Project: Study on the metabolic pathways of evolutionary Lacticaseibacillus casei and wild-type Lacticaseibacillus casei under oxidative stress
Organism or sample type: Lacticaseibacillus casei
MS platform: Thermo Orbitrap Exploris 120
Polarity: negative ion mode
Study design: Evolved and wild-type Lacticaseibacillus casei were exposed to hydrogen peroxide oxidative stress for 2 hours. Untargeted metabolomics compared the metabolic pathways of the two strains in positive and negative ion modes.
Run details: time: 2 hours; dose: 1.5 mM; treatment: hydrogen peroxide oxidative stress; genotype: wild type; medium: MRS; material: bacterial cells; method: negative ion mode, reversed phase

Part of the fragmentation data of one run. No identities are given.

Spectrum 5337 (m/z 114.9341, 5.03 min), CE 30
114.9341 (100), 97.9313 (2), 99.9258 (1)

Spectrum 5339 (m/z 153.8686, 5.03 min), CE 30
153.8686 (100), 65.9819 (1)

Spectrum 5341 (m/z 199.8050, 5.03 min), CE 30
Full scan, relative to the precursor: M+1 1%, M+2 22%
199.8049 (100), 162.8391 (55), 164.8361 (49), 99.9256 (4)

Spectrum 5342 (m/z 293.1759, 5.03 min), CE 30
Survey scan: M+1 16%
236.1054 (100), 221.1547 (92), 220.1469 (32), 71.0138 (8)

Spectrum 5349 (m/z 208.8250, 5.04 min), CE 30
208.8250 (100), 134.8950 (4), 67.9017 (2), 165.0654 (2)

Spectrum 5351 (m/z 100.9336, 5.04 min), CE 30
100.9336 (100), 73.0295 (1)

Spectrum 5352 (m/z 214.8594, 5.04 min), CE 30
214.8594 (100), 197.8567 (94), 59.0138 (32), 116.9286 (27), 114.9341 (21), 197.8802 (4)

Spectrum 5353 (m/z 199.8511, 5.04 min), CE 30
162.8392 (100), 164.8362 (93), 199.8510 (92), 99.9258 (6)

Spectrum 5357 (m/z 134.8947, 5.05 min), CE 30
134.8947 (100), 117.9184 (1)

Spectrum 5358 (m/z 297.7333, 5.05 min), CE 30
134.8948 (100), 136.8920 (40)

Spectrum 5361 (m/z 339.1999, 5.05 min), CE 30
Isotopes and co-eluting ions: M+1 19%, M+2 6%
339.1995 (100), 199.8511 (2), 146.9386 (1), 238.8354 (1)

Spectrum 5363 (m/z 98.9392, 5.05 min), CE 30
98.9392 (100), 55.0189 (3), 71.0139 (2)

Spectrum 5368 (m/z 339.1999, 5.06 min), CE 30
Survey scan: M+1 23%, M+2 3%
339.2000 (100), 146.9236 (50), 162.8845 (22), 102.9335 (19), 206.8742 (16), 226.9497 (12), 146.9377 (8), 200.8513 (7), 199.8508 (6), 210.8208 (6), 304.7544 (6), 184.0569 (5), 183.0124 (5), 118.1077 (5)

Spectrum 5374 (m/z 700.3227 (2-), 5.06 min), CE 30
700.3212 (100), 654.6057 (10), 281.2502 (3), 279.2328 (2), 444.0753 (1), 703.8864 (1), 207.9241 (1), 965.6889 (1)

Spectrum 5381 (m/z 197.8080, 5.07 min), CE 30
197.8080 (100), 162.8392 (74), 160.8422 (28)

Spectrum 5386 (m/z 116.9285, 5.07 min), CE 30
116.9285 (100), 99.9258 (2), 73.0294 (1)

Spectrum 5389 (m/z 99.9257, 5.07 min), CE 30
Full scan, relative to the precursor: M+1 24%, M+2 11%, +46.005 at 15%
99.9258 (100), 83.9311 (2), 59.0141 (1), 73.0294 (1)

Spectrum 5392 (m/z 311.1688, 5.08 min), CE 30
223.1703 (100), 311.1692 (77), 293.2122 (52), 87.0451 (26), 201.1132 (20), 275.2016 (17), 235.1703 (13), 171.1028 (5), 253.1806 (4)

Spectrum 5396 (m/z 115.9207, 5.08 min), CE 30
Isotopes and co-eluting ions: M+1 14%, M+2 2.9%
115.9207 (100), 99.9258 (7), 98.0246 (1)

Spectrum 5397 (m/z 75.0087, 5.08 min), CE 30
75.0087 (100), 72.9930 (2), 47.0137 (1)

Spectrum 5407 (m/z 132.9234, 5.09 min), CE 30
115.9207 (100), 132.9234 (34), 100.9336 (26)

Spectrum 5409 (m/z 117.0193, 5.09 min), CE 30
99.9257 (100)

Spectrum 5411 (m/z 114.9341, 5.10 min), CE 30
114.9341 (100), 97.9313 (2), 99.9257 (1)

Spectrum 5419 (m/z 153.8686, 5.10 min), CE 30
153.8686 (100), 82.0299 (1), 61.0738 (1)

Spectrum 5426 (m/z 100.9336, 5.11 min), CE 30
100.9336 (100), 73.0294 (1)

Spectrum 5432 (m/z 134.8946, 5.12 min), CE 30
134.8947 (100), 117.9183 (1)

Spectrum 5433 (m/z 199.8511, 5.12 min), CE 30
162.8392 (100), 164.8362 (93), 199.8509 (84), 99.9257 (5)

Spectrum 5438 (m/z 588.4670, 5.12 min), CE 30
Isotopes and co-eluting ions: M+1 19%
588.4666 (100), 255.2333 (5), 333.2111 (2), 216.8542 (1), 241.2159 (1), 136.8916 (1), 226.9530 (1), 116.9282 (1), 152.9957 (1), 195.9676 (1)

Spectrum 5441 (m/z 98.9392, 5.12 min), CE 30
98.9391 (100), 55.0189 (3), 71.0138 (2)

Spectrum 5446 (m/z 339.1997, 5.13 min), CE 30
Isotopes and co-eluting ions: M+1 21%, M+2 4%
339.1995 (100), 199.8510 (2), 146.9384 (1), 238.8360 (1)

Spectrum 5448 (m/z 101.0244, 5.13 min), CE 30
101.0248 (100), 73.0294 (93)

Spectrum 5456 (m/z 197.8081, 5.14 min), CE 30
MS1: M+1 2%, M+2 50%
197.8081 (100), 162.8392 (75), 160.8423 (27)

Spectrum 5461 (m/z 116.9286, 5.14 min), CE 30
116.9285 (100), 99.9258 (2), 73.0296 (1)

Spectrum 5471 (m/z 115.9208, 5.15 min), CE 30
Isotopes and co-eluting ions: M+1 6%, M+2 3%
115.9208 (100), 99.9258 (7), 98.0247 (1)

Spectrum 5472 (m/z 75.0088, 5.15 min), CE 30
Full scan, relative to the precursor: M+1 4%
75.0087 (100), 72.9931 (1), 47.0138 (1)

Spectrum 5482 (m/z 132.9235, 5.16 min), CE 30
115.9208 (100), 132.9235 (35), 100.9336 (26)

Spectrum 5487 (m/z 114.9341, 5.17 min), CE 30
114.9341 (100), 97.9313 (2), 99.9257 (1)

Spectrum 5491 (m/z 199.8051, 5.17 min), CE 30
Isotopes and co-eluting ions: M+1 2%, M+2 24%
199.8051 (100), 162.8393 (52), 164.8363 (47), 99.9259 (3)

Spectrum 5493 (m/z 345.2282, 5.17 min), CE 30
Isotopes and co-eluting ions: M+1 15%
208.8253 (100), 291.1969 (98), 141.0925 (73), 148.9183 (55), 104.9295 (43), 151.1134 (39), 150.9161 (38), 210.8652 (37), 166.8771 (36), 139.1135 (35), 102.9337 (33), 308.7528 (31), 186.9289 (29), 59.0403 (26)

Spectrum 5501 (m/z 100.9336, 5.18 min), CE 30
100.9336 (100), 99.9260 (2), 101.0243 (1)

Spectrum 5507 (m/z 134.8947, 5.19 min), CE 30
134.8947 (100), 134.8679 (3), 135.0313 (1), 134.9217 (1), 134.0474 (1), 134.9160 (1)

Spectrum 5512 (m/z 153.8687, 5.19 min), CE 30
153.8687 (100), 70.0904 (1), 65.9091 (1)

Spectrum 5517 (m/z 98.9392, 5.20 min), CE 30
98.9392 (100), 55.0190 (2), 71.0138 (2), 50.0665 (1)

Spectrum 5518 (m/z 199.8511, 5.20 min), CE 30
162.8393 (100), 164.8363 (89), 199.8510 (88), 99.9260 (8)

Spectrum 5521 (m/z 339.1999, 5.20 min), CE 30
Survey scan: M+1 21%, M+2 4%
339.1996 (100), 199.8512 (2), 146.9386 (1), 238.8360 (1)

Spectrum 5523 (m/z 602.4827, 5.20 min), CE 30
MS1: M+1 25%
602.4826 (100), 66.9436 (5), 347.2276 (1), 255.2345 (1)

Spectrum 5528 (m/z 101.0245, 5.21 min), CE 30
100.9336 (100), 99.9257 (1)

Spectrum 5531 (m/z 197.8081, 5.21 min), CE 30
197.8080 (100), 162.8392 (74), 160.8422 (30)

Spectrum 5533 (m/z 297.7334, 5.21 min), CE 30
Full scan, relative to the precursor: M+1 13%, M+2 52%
134.8947 (100), 136.8917 (38)

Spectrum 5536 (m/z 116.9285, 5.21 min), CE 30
116.9286 (100), 99.9258 (2)

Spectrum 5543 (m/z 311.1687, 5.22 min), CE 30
293.2122 (100), 311.1690 (84), 199.8512 (6), 249.2226 (4)

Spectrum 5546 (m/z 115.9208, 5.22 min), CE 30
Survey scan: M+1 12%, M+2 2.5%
115.9207 (100), 99.9258 (6), 98.0246 (1)

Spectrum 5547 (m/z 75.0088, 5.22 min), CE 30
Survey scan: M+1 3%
75.0087 (100), 72.9932 (2), 47.0138 (1)

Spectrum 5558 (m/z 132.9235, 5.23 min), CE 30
115.9208 (100), 132.9235 (36), 100.9337 (25)

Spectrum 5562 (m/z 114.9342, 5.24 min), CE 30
114.9341 (100), 97.9314 (3), 99.9259 (1)

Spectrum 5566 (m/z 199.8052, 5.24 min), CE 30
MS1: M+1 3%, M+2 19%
199.8050 (100), 162.8392 (54), 164.8362 (48), 99.9258 (4)

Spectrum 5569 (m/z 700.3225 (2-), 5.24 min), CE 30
700.3228 (100), 654.6027 (17), 281.2484 (3), 152.9955 (2), 355.3207 (2), 279.2334 (2), 1096.9646 (1), 1320.0222 (1), 911.9810 (1), 537.2666 (1), 239.5536 (1)

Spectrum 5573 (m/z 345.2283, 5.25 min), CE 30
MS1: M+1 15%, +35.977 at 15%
208.8260 (100), 257.1389 (79), 148.9188 (51), 166.8756 (43), 308.7465 (35), 184.0000 (34), 90.9365 (34), 86.9790 (32)

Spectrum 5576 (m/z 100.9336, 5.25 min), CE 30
100.9336 (100), 99.9259 (1)

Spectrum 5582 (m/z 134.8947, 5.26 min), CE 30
134.8947 (100), 134.8680 (3), 134.9220 (1), 135.0310 (1), 134.0474 (1), 134.9158 (1)
